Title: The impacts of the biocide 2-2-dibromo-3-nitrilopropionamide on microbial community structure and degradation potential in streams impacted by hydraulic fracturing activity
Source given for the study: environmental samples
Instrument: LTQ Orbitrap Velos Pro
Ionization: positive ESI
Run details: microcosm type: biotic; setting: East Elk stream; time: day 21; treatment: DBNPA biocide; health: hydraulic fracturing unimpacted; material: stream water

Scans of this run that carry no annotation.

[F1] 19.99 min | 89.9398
m/z:
52.9402 61.9177 63.9275 72.0783 72.0808 77.9987
Intensity:
14.2 16.0 13.6 14.6 100.0 27.8

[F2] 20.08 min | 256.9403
m/z:
120.0237 210.9333 211.0425 228.9432 229.0529 238.8900 238.9175 239.1393 239.9202 240.1237
Intensity:
78.9 6.0 75.6 8.2 100.0 7.7 32.3 10.3 7.6 6.1

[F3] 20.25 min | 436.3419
m/z:
120.0236 226.1908 322.9164 324.9135 337.2317 337.9726 338.8832 391.2845 417.8123 418.7722
Intensity:
100.0 9.6 23.7 31.1 11.2 23.8 9.4 93.8 13.1 22.1

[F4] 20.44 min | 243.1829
m/z:
120.0237 143.0942 173.1229 193.1386 196.9536 215.1517 224.9934 225.9775 226.1441 234.1777
Intensity:
11.3 5.7 7.3 100.0 7.3 33.1 5.2 8.3 4.3 6.8

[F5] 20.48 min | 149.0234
m/z:
97.9995 115.0503 120.0237 121.0287 131.0492 131.0760 133.0138 138.0340 140.0408 144.8259
Intensity:
5.0 8.0 100.0 10.9 6.6 16.5 7.0 7.3 5.0 5.4

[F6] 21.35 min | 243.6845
m/z:
123.1169 173.1229 193.1385 196.9534 215.1517 224.9934 225.9775
Intensity:
3.1 10.7 100.0 2.3 20.1 1.1 1.6

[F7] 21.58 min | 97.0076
m/z:
63.9322 68.9787 78.9970 89.9679 93.9478 97.0076
Intensity:
3.5 3.9 100.0 4.1 4.4 12.1

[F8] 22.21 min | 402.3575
m/z:
113.9156 116.0817 120.0237 131.9375 138.1129 202.1065 357.0710 357.2980 383.7579 384.7661
Intensity:
6.4 6.7 31.1 5.8 5.7 8.6 16.9 10.2 10.0 100.0

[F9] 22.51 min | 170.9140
m/z:
53.0354 77.9208 95.8670 96.0983 120.0237 152.9036 153.0943 154.0498 170.9141
Intensity:
3.0 2.6 3.1 2.7 19.7 8.6 3.5 14.9 100.0

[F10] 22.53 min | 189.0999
m/z:
59.0908 61.0922 74.9422 96.9158 108.0681 114.9920 120.0236 127.9632 143.9945 145.0423
Intensity:
2.6 2.5 2.6 3.1 20.1 4.9 14.1 5.7 5.4 100.0

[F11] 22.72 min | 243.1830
m/z:
123.1169 181.9301 193.1385 196.9535 197.9614 198.9691 214.9641 224.9933 225.9775 227.9355
Intensity:
52.7 27.1 61.5 100.0 28.6 9.8 16.3 20.0 35.1 27.2

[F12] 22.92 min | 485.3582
m/z:
120.0236 184.1697 185.1733 302.1962 303.1997 386.2709 424.3060 425.3094 468.3524
Intensity:
2.1 7.3 3.0 100.0 82.7 1.2 10.8 21.8 1.0

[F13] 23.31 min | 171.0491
m/z:
55.9712 60.9357 91.9632 120.0236 121.9709 131.8933 147.8135 152.9034 153.1006 154.0497
Intensity:
17.6 19.7 21.6 96.4 21.9 19.0 19.2 59.7 22.4 100.0

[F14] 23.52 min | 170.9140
m/z:
51.9325 73.8804 96.0343 120.0237 136.0058 152.9035 153.0898 154.0499 162.8619 170.9141
Intensity:
3.6 3.5 3.2 34.5 4.2 12.9 3.6 16.4 3.4 100.0

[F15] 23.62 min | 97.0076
m/z:
56.9814 67.9690 78.9970 87.8920 97.0077
Intensity:
3.9 4.5 100.0 6.8 11.5

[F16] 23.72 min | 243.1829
m/z:
120.0236 123.1169 181.9301 193.1385 196.9535 197.9614 214.9642 224.9933 225.9774 227.9356
Intensity:
19.5 59.4 27.4 28.4 100.0 19.7 14.7 22.9 38.4 28.3

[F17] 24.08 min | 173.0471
m/z:
81.0391 85.0012 85.0793 93.9060 111.0441 120.0237 131.9503 136.0052 155.0703 155.1183
Intensity:
3.9 4.8 4.4 4.4 24.0 26.2 8.5 4.9 100.0 4.9

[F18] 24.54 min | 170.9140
m/z:
79.0986 96.9423 111.1445 119.9958 120.0237 129.1151 133.9659 152.9036 154.0498 170.9140
Intensity:
3.3 3.8 3.9 5.1 26.0 3.4 3.0 10.5 20.2 100.0

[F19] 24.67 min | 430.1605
m/z:
120.0238 208.9533 318.9222 319.9245 320.9191 331.7965 341.0195 342.0180 347.8506 385.1029
Intensity:
19.1 23.1 51.7 8.8 100.0 27.4 9.8 28.3 16.2 72.3

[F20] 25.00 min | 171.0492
m/z:
65.9499 102.8554 112.9867 120.0235 138.0591 143.9752 152.0328 152.9037 153.0907 154.0499
Intensity:
13.9 13.9 13.3 69.3 12.5 12.9 12.3 37.5 15.4 100.0

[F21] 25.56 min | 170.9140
m/z:
93.9055 117.1445 120.0236 136.0055 152.8637 152.9034 153.0774 153.0913 154.0495 170.9141
Intensity:
5.2 4.7 28.3 11.6 4.8 7.5 6.1 8.7 18.5 100.0

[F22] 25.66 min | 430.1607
m/z:
120.0237 208.9530 318.9223 319.9239 320.9193 331.7963 342.0176 347.8500 385.1031 413.0755
Intensity:
22.3 22.6 51.1 16.2 96.1 36.1 28.6 18.0 100.0 11.0

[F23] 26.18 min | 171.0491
m/z:
60.9359 75.8757 80.0366 107.1312 120.0235 126.9492 129.8776 152.9031 153.0919 154.0500
Intensity:
13.6 16.6 16.1 17.5 94.7 15.7 15.8 57.5 27.7 100.0

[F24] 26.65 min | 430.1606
m/z:
120.0236 208.9533 318.9221 319.9250 320.9189 331.7958 342.0179 368.0765 385.1031 385.2066
Intensity:
12.4 10.4 24.8 8.2 38.2 6.0 8.7 16.5 100.0 12.6

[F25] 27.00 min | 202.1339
m/z:
108.0444 109.0478 120.0237 129.9825 146.0840 146.1178 161.1074 173.9259 197.9257 202.1337
Intensity:
100.0 23.8 33.9 18.2 29.6 9.8 36.6 13.3 31.9 24.0

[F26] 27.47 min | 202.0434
m/z:
108.0444 109.0477 120.0236 129.9823 173.9258 175.0326 184.0757 184.1698 192.9226 197.9260
Intensity:
100.0 6.2 12.0 4.2 2.8 2.1 8.0 2.4 2.7 7.0

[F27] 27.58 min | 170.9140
m/z:
50.8942 119.9961 120.0236 133.1691 139.9852 142.0180 151.8456 152.9036 154.0500 170.9142
Intensity:
4.1 4.7 25.2 4.3 4.4 4.1 4.4 20.7 27.6 100.0

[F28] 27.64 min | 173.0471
m/z:
66.9507 86.0833 92.8849 100.1124 111.0440 112.9067 120.0237 131.9505 154.0536 155.0703
Intensity:
4.0 4.2 4.7 7.3 34.1 4.1 31.3 9.4 4.2 100.0

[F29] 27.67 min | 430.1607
m/z:
120.0238 208.9531 318.9224 319.9257 320.9193 331.7967 342.0182 368.0765 385.1031 385.2070
Intensity:
10.1 8.3 20.9 6.8 39.3 8.8 15.8 16.1 100.0 10.3

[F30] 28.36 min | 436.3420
m/z:
120.0237 209.1644 226.1910 324.9131 336.2280 337.2318 337.9711 391.2846 417.3203 418.3257
Intensity:
13.4 7.0 18.8 11.5 20.5 31.4 6.7 100.0 7.6 11.7

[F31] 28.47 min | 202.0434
m/z:
94.0652 108.0444 109.0477 120.0236 129.9818 145.0495 173.9262 184.0760 185.0800 197.9258
Intensity:
2.7 100.0 10.2 12.5 2.4 3.1 3.8 12.7 3.3 8.0

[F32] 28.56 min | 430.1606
m/z:
120.0236 208.9532 210.9503 318.9222 320.9192 343.0154 369.0800 385.1017 386.1056 413.0771
Intensity:
9.1 18.1 8.2 49.1 100.0 5.9 2.9 2.8 16.4 12.8

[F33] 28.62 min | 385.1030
m/z:
120.0236 193.1385 234.1776 314.7119 334.7276 335.2293 335.7310 350.0668 367.0928 368.0765
Intensity:
2.4 2.4 8.4 4.4 37.9 16.4 2.4 1.3 6.6 100.0

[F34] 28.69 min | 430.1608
m/z:
120.0237 208.9530 318.9223 320.9191 331.7960 342.0173 347.8499 368.0767 385.1030 385.2069
Intensity:
4.3 8.8 13.9 24.7 5.9 6.2 4.7 13.8 100.0 7.3

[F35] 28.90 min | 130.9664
m/z:
51.9727 62.0047 66.9071 77.9702 84.9859 107.9304 112.9558 116.9072 120.0237 130.9665
Intensity:
4.8 5.4 5.3 5.8 5.5 4.6 100.0 5.5 31.6 59.7

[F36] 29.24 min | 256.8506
m/z:
120.0236 123.1169 143.0941 173.1227 193.1385 210.1441 211.0422 223.8220 229.0531 238.1629
Intensity:
26.1 11.6 9.5 7.5 100.0 11.8 13.1 72.7 14.1 46.0

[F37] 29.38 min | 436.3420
m/z:
120.0236 209.1646 226.1912 227.1946 322.9160 324.9128 336.2280 337.2315 391.2843 418.3250
Intensity:
21.7 18.4 28.3 21.9 17.2 17.8 40.4 61.0 100.0 28.4

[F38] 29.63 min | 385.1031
m/z:
120.0236 193.1385 234.1775 284.1859 314.7120 334.7278 335.2293 350.0652 367.0925 368.0766
Intensity:
3.5 2.3 6.1 2.0 5.2 44.7 15.7 2.0 8.6 100.0

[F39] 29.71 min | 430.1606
m/z:
120.0237 208.9535 318.9220 319.9250 320.9193 331.7969 342.0179 360.0283 368.0764 385.1031
Intensity:
6.7 5.0 11.8 3.7 24.2 5.6 13.3 3.9 12.5 100.0

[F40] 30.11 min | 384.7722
m/z:
120.0237 193.1388 234.1777 302.1964 314.7119 315.2136 334.7276 335.2292 367.0924 368.0765
Intensity:
4.1 4.5 20.8 3.6 10.3 4.6 96.9 32.0 16.9 100.0

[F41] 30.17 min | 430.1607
m/z:
120.0235 208.9532 210.9505 318.9222 320.9193 321.9247 343.0147 386.1061 387.8867 413.0773
Intensity:
6.4 17.6 9.0 47.8 100.0 2.7 8.2 17.0 2.2 23.2

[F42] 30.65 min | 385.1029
m/z:
193.1384 234.1777 302.1963 314.7119 315.2150 334.7276 335.2293 350.0658 367.0924 368.0765
Intensity:
2.9 10.8 1.6 5.2 1.5 40.9 12.9 2.0 7.0 100.0

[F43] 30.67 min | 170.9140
m/z:
61.9697 65.9859 120.0236 123.9394 147.1547 152.9034 154.0499 159.8481 166.8861 170.9140
Intensity:
6.8 5.9 30.9 6.5 5.8 15.5 26.5 7.2 6.3 100.0

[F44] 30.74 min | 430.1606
m/z:
120.0236 208.9533 318.9218 319.9248 320.9194 331.7965 342.0178 368.0765 385.1031 413.0768
Intensity:
7.4 4.0 8.8 4.6 12.3 4.9 7.7 13.0 100.0 7.2

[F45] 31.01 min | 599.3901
m/z:
216.1232 217.1266 298.2015 299.2050 302.1963 303.1998 459.2704 468.3513 499.3017 500.3049
Intensity:
69.3 21.0 36.9 23.7 29.8 17.4 20.7 25.4 70.5 100.0

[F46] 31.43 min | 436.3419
m/z:
120.0236 226.1915 227.1949 322.9161 324.9128 336.2281 337.2317 391.2845 417.3239 418.3263
Intensity:
24.4 39.2 26.6 23.7 34.9 85.1 100.0 57.9 18.3 38.8

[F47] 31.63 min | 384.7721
m/z:
120.0236 193.1386 234.1776 302.1963 314.7121 334.7275 335.2291 366.0604 367.0920 368.0764
Intensity:
5.4 5.3 18.4 4.1 9.5 65.1 26.4 5.6 13.0 100.0

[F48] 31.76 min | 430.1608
m/z:
120.0238 318.9221 319.9256 320.9194 341.0182 342.0180 360.0281 368.0767 385.1031 413.0764
Intensity:
7.3 6.1 3.4 10.4 4.0 10.9 3.0 11.8 100.0 8.2

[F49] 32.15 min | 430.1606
m/z:
120.0236 208.9534 210.9503 318.9223 320.9193 343.0142 386.1043 395.0669 413.0768 414.0786
Intensity:
6.8 17.9 9.8 50.0 100.0 9.9 18.1 10.2 78.8 6.5

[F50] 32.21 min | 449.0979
m/z:
120.0237 205.1336 209.1648 210.1495 245.1862 321.2648 336.2281 354.2383 431.0871 431.2771
Intensity:
28.4 49.6 32.2 10.4 11.5 11.5 68.5 23.4 63.9 100.0

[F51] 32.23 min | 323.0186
m/z:
120.0236 251.0339 295.0237 304.0241 305.0275 306.0760 323.0186
Intensity:
1.4 7.6 10.3 100.0 33.9 4.8 8.5

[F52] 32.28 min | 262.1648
m/z:
89.0325 120.0236 138.0185 172.8620 181.9510 218.9305 219.8614 228.1613 247.8954 259.8845
Intensity:
7.2 63.3 6.2 20.7 100.0 6.3 43.6 11.5 12.2 6.1

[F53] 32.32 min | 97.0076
m/z:
53.9256 55.8988 57.0225 63.9086 69.0967 74.9049 78.9970 97.0074
Intensity:
4.9 5.3 6.6 6.3 6.7 6.5 100.0 11.2

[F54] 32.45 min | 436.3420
m/z:
209.1649 210.1490 210.1684 226.1914 227.1949 336.2282 337.2316 391.2842 417.3225 418.3258
Intensity:
23.2 19.9 14.9 49.1 26.8 92.0 100.0 26.2 18.9 42.1

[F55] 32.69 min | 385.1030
m/z:
120.0236 193.1386 234.1777 302.1956 314.7118 334.7276 335.2291 350.0659 367.0924 368.0765
Intensity:
3.8 3.2 13.2 2.3 4.8 43.9 15.5 5.2 7.9 100.0

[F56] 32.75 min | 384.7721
m/z:
193.1385 234.1777 302.1962 314.7120 315.2141 334.7276 335.2290 350.0659 367.0924 368.0764
Intensity:
8.6 26.2 5.1 10.4 5.1 100.0 31.9 8.1 14.7 67.6

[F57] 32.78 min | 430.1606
m/z:
120.0236 318.9225 319.9247 320.9192 331.7971 341.0170 342.0178 368.0769 385.1031 413.0768
Intensity:
4.7 4.5 2.4 8.1 3.9 2.6 7.1 14.9 100.0 16.5

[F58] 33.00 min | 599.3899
m/z:
216.1232 298.2016 299.2050 302.1963 385.2700 386.2736 416.2281 417.2315 467.3483 468.3517
Intensity:
42.0 97.3 43.6 22.4 100.0 79.6 69.0 42.6 41.3 40.9

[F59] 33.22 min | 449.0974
m/z:
120.0237 205.1335 209.1653 210.1489 321.2654 336.2288 354.2382 378.0393 431.0876 431.3000
Intensity:
55.9 100.0 14.1 8.3 19.2 32.2 10.0 12.2 99.4 67.8

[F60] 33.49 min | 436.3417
m/z:
120.0236 209.1648 210.1487 210.1681 226.1913 227.1950 336.2280 337.2315 417.3217 418.3257
Intensity:
17.8 23.8 16.2 14.3 55.0 24.8 80.2 100.0 23.0 44.0

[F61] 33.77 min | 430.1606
m/z:
208.9532 210.9503 318.9223 320.9192 343.0149 385.2432 386.0872 386.2462 395.0665 413.0768
Intensity:
11.1 5.9 32.6 65.2 5.4 18.7 100.0 6.8 9.4 72.3

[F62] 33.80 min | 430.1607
m/z:
120.0237 318.9224 319.9254 320.9193 342.0177 368.0764 385.1030 385.2432 412.2812 413.0769
Intensity:
12.5 14.6 8.3 23.0 10.6 10.4 81.2 100.0 8.9 39.9

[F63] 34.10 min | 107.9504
m/z:
52.9835 71.0835 79.8824 89.9398 106.1082
Intensity:
7.2 5.2 5.9 100.0 7.2

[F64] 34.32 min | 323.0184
m/z:
175.0021 223.0390 251.0340 295.0238 304.0240 305.0275 306.0757 323.0186
Intensity:
1.1 1.3 15.8 20.2 100.0 22.9 1.3 19.2

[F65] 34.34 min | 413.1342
m/z:
120.0236 175.0027 351.0696 368.0764 369.0800 378.1168 395.0664 395.3374 396.0688 396.1271
Intensity:
5.9 1.7 2.1 11.6 83.1 14.2 12.4 2.6 13.9 100.0

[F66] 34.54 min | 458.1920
m/z:
120.0237 223.1938 350.0636 351.0695 386.0859 388.0451 396.1249 413.1342 414.1377 441.1277
Intensity:
13.3 4.1 6.0 11.9 14.5 4.3 7.3 9.9 100.0 12.3

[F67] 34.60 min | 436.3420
m/z:
209.1648 210.1488 210.1685 211.1522 226.1915 227.1948 336.2281 337.2317 417.3224 418.3257
Intensity:
24.8 13.0 14.5 12.2 60.4 28.0 80.4 100.0 21.7 41.4

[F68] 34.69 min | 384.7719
m/z:
193.1383 234.1777 302.1962 314.7116 334.7276 335.2291 350.0657 366.0607 367.0925 368.0765
Intensity:
7.6 31.0 6.0 13.4 100.0 32.6 12.6 14.4 18.1 77.4

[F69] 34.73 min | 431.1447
m/z:
120.0237 208.9534 210.9502 318.9222 320.9193 386.0871 395.0661 413.0767
Intensity:
1.2 2.2 1.2 6.2 12.0 100.0 2.6 17.6

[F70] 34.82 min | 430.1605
m/z:
120.0236 208.9532 318.9223 320.9193 342.0184 368.0759 385.1031 385.2433 395.0659 413.0764
Intensity:
7.5 10.0 31.3 56.0 12.0 15.1 100.0 18.4 7.3 53.3

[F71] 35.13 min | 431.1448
m/z:
120.0236 320.9187 321.9221 322.9164 386.0870 387.0906 391.0154 396.0695 409.0242 414.0799
Intensity:
4.4 4.6 2.3 2.4 12.8 100.0 1.8 2.7 1.7 19.0

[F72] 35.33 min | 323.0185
m/z:
120.0236 175.0022 223.0389 251.0339 267.0288 295.0237 304.0240 305.0274 323.0185
Intensity:
1.3 1.4 4.4 38.8 1.0 49.9 100.0 20.9 62.9

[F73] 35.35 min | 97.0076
m/z:
50.5365 52.4792 54.9081 62.6545 65.2498 65.8083 69.6391 78.9970 90.4155 97.0075
Intensity:
4.3 4.4 4.1 4.7 4.5 4.1 4.3 100.0 4.1 12.1

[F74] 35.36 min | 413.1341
m/z:
120.0235 313.2161 351.0695 368.0765 369.0800 378.1166 395.0665 396.0687 396.1272 397.0713
Intensity:
9.0 1.3 1.7 11.3 100.0 12.2 7.3 10.0 93.6 1.3

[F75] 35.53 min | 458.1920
m/z:
120.0237 216.1235 350.0670 351.0689 368.9684 412.9572 413.1337 414.0833 414.1377 441.1227
Intensity:
13.9 8.8 7.0 8.1 5.1 4.1 9.7 5.6 100.0 10.6

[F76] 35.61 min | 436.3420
m/z:
120.0236 209.1649 210.1489 210.1682 226.1914 227.1948 336.2281 337.2316 417.3224 418.3259
Intensity:
6.0 25.3 18.7 8.3 51.2 15.6 100.0 59.2 31.6 23.0

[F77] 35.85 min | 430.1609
m/z:
120.0237 208.9530 318.9221 319.9253 320.9192 342.0175 368.0760 385.1030 385.2444 413.0768
Intensity:
19.1 15.5 22.6 11.7 54.4 14.9 9.6 100.0 9.5 62.9

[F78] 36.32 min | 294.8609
m/z:
120.0236 193.1385 223.0390 223.8220 249.8725 250.1544 250.8469 261.8326 267.0287 276.1734
Intensity:
31.9 56.2 100.0 39.9 26.6 67.3 39.2 60.7 23.3 38.5

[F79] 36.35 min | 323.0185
m/z:
120.0236 175.0024 223.0391 251.0339 267.0287 295.0237 304.0240 305.0275 306.0756 323.0186
Intensity:
1.4 1.9 7.0 61.0 2.0 77.3 100.0 20.9 1.8 92.0

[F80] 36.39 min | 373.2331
m/z:
120.0236 129.8612 146.1598 169.8289 179.2276 203.2154 222.2018 294.9844 338.2156 356.2263
Intensity:
15.7 1.1 1.2 1.1 1.1 1.3 1.1 1.2 15.5 100.0

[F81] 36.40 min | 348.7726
m/z:
227.1755 276.7278 277.2295 285.2410 303.0400 321.0506 331.0714 331.2541 340.2593 340.7609
Intensity:
4.6 31.0 8.2 5.9 15.6 49.7 9.3 4.9 100.0 49.2

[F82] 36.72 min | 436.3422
m/z:
209.1649 210.1490 210.1682 226.1915 227.1948 335.2442 336.2281 337.2316 417.3223 418.3258
Intensity:
23.5 17.0 6.2 51.1 13.7 5.8 100.0 49.1 32.2 21.4

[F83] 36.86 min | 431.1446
m/z:
120.0236 208.9531 305.2221 318.9222 320.9193 322.2487 332.1971 349.2237 386.0873 413.0769
Intensity:
1.9 3.2 2.6 9.1 19.1 1.6 3.8 1.5 100.0 12.0

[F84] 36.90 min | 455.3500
m/z:
209.1649 210.1683 226.1914 227.1949 336.2281 337.2317 338.2346 418.3257 436.3365 437.3392
Intensity:
26.8 25.7 7.8 7.7 8.2 20.8 7.4 6.6 100.0 72.3

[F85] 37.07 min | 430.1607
m/z:
120.0236 318.9224 320.9188 330.1815 331.1845 342.0186 368.0764 385.1030 412.1279 413.0767
Intensity:
24.9 28.6 47.5 40.4 17.7 11.9 12.0 100.0 12.4 57.4

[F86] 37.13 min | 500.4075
m/z:
337.2123 338.2151 355.2443 383.2373 446.2833 456.3259 464.2944 481.7352 482.3056 483.2898
Intensity:
8.1 18.6 5.2 13.0 5.5 10.8 24.4 5.8 100.0 5.7

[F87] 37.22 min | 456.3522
m/z:
209.1650 210.1682 211.1715 227.1949 337.2318 338.2344 419.3290 437.3391 438.3420 456.3521
Intensity:
18.8 23.8 10.3 7.3 11.9 19.8 8.2 100.0 10.6 28.7

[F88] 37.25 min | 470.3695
m/z:
120.0236 209.1652 226.1432 227.1475 243.1709 244.1734 354.2107 434.3216 452.3312 453.3129
Intensity:
10.6 7.2 9.7 14.0 10.3 8.2 15.2 10.7 100.0 8.0

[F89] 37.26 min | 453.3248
m/z:
209.1653 210.1493 226.1918 326.2809 335.2449 336.2287 343.3074 417.3235 435.3338 436.3374
Intensity:
17.1 6.3 9.9 2.3 1.8 19.3 2.4 5.1 100.0 12.8

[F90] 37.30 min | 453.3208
m/z:
209.1663 210.1503 226.1929 326.2825 335.2465 336.2304 343.3091 417.3255 435.3359 436.3396
Intensity:
16.1 5.6 9.0 2.2 1.6 18.8 2.1 4.6 100.0 8.6

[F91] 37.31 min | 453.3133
m/z:
209.1663 210.1504 226.1929 326.2825 335.2467 336.2303 343.3091 417.3254 435.3359 436.3396
Intensity:
14.9 4.4 7.5 1.9 1.4 15.9 2.1 4.0 100.0 3.4

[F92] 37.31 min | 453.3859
m/z:
209.1662 210.1503 226.1929 326.2824 335.2465 336.2303 343.3089 417.3253 435.3357
Intensity:
13.6 4.2 6.8 1.6 1.2 14.7 1.8 3.8 100.0

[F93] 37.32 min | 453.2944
m/z:
209.1663 210.1503 226.1929 228.1609 326.2825 335.2465 336.2303 343.3090 417.3254 435.3358
Intensity:
13.5 4.4 7.2 1.1 1.8 1.3 14.2 2.0 3.8 100.0

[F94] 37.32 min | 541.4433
m/z:
201.1033 450.3197 453.3460 455.3201 466.3115 485.3311 486.3395 497.3535 523.1156 523.3345
Intensity:
74.0 5.0 100.0 6.0 4.8 6.3 16.9 4.7 42.6 25.4

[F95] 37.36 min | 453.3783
m/z:
209.1660 210.1500 226.1926 326.2818 336.2298 343.3085 417.3247 435.3351
Intensity:
12.3 3.3 5.8 1.4 11.9 1.8 3.1 100.0

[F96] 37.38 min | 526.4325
m/z:
442.3424 450.3150 451.3249 452.3276 453.3450 466.3383 469.3358 470.3357 506.2552 508.3486
Intensity:
32.7 17.9 63.3 26.5 69.6 31.6 21.3 18.1 100.0 46.9

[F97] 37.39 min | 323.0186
m/z:
175.0025 223.0389 239.0339 251.0339 267.0288 295.0236 304.0240 305.0276 306.0755 323.0186
Intensity:
1.6 8.0 1.2 71.3 2.6 98.3 62.5 13.1 1.2 100.0

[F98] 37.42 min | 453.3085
m/z:
209.1662 210.1501 226.1927 326.2820 336.2301 343.3087 417.3250 435.3354
Intensity:
11.6 3.3 5.5 1.3 11.5 1.5 3.0 100.0

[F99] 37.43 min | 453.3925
m/z:
209.1661 210.1501 226.1927 326.2821 336.2300 343.3087 417.3249 435.3354
Intensity:
12.4 3.6 5.6 1.4 12.6 1.9 3.2 100.0

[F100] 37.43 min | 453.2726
m/z:
209.1661 210.1501 226.1927 326.2822 335.2463 336.2301 343.3088 417.3251 435.3354
Intensity:
13.0 3.8 6.0 1.4 1.1 13.1 1.7 3.2 100.0

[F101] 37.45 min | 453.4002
m/z:
209.1652 210.1492 226.1917 326.2805 336.2285 343.3072 417.3230 435.3334
Intensity:
11.9 3.7 5.4 1.3 12.0 1.9 3.2 100.0

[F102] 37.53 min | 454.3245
m/z:
209.1651 210.1490 210.1683 226.1915 326.2805 336.2284 337.2318 417.3228 435.3334 436.3368
Intensity:
27.8 6.0 4.8 9.5 2.6 19.4 4.5 4.4 100.0 54.2

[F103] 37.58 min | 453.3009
m/z:
209.1651 210.1491 226.1916 326.2805 335.2444 336.2284 343.3070 417.3229 435.3332
Intensity:
12.8 3.7 6.5 1.5 1.2 13.9 2.0 3.4 100.0

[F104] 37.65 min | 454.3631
m/z:
209.1652 210.1491 226.1916 326.2807 335.2447 336.2285 343.3072 417.3232 435.3336 436.3369
Intensity:
23.9 7.6 11.2 3.3 2.3 21.7 3.0 5.3 100.0 25.6

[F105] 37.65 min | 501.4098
m/z:
210.1488 272.1963 337.2114 354.2381 382.2332 447.2958 457.3377 465.3073 483.3176 484.2490
Intensity:
10.5 19.9 26.6 10.2 31.1 12.0 16.7 21.0 100.0 27.7

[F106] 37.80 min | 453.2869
m/z:
209.1652 210.1492 226.1917 326.2807 335.2446 336.2285 343.3070 417.3231 435.3334
Intensity:
13.1 3.8 6.6 1.6 1.2 13.2 1.9 3.2 100.0

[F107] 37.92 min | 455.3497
m/z:
209.1649 210.1682 226.1914 227.1948 336.2283 337.2315 418.3259 436.3362 437.3392 455.3494
Intensity:
27.9 25.8 9.8 9.7 9.3 28.2 10.0 100.0 14.1 87.9

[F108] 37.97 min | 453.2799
m/z:
209.1652 210.1492 226.1918 326.2807 335.2449 336.2286 343.3073 417.3233 435.3336 436.3376
Intensity:
14.9 4.8 8.0 1.8 1.5 16.3 2.2 4.3 100.0 2.2

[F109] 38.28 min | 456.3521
m/z:
209.1649 210.1683 211.1716 227.1949 337.2319 338.2345 419.3292 435.3333 437.3394 438.3422
Intensity:
16.0 19.3 8.8 5.8 8.8 16.1 5.8 5.0 100.0 24.5

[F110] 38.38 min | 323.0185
m/z:
175.0024 223.0389 239.0338 251.0339 267.0290 295.0237 304.0241 305.0276 306.0759 323.0186
Intensity:
1.6 6.9 1.3 65.4 2.0 86.2 55.2 11.5 1.1 100.0

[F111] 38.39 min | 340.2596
m/z:
209.1649 210.1490 227.1755 228.1595 276.7278 277.2296 322.0348 330.7621 331.2532 331.7550
Intensity:
6.5 27.4 17.0 5.0 100.0 11.2 20.3 51.7 76.2 10.5

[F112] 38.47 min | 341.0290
m/z:
209.1648 210.1490 227.1756 228.1594 276.7278 277.2295 322.0346 331.2524 331.2683 331.7551
Intensity:
6.4 29.3 18.1 6.4 100.0 35.8 5.9 53.3 18.5 33.4

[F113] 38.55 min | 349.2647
m/z:
210.1490 227.1755 276.7278 277.2294 303.0400 321.0507 322.0347 340.2593 340.7610 343.3064
Intensity:
5.4 4.6 32.8 8.6 6.0 21.4 7.3 100.0 43.4 5.6

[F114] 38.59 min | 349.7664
m/z:
210.1489 227.1755 276.7278 277.2294 321.0507 322.0347 331.2543 340.2593 340.7609 343.3065
Intensity:
11.6 11.1 54.9 18.3 10.3 7.2 8.8 100.0 45.0 11.1

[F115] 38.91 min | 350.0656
m/z:
276.7277 277.2294 303.0400 304.0241 321.0507 322.0346 331.0713 340.2593 340.7610 343.3067
Intensity:
14.1 7.3 12.2 9.9 44.0 79.3 8.7 100.0 52.1 3.2

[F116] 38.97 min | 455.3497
m/z:
209.1649 210.1489 210.1682 226.1915 227.1949 336.2282 337.2316 418.3257 436.3364 437.3392
Intensity:
24.7 5.4 23.8 7.5 7.1 7.5 21.0 6.9 100.0 47.1

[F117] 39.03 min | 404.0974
m/z:
120.0236 177.1236 205.7784 340.2598 341.9689 361.8177 363.9672 371.2273 381.9757 387.0975
Intensity:
37.6 7.8 7.0 25.0 6.7 6.6 12.1 7.8 10.4 100.0

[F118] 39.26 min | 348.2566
m/z:
120.0236 267.8665 268.8505 275.7200 284.7252 303.0401 321.0507 330.2464 331.0713 339.2516
Intensity:
1.9 3.2 1.7 16.3 6.8 3.1 11.2 5.4 2.3 100.0
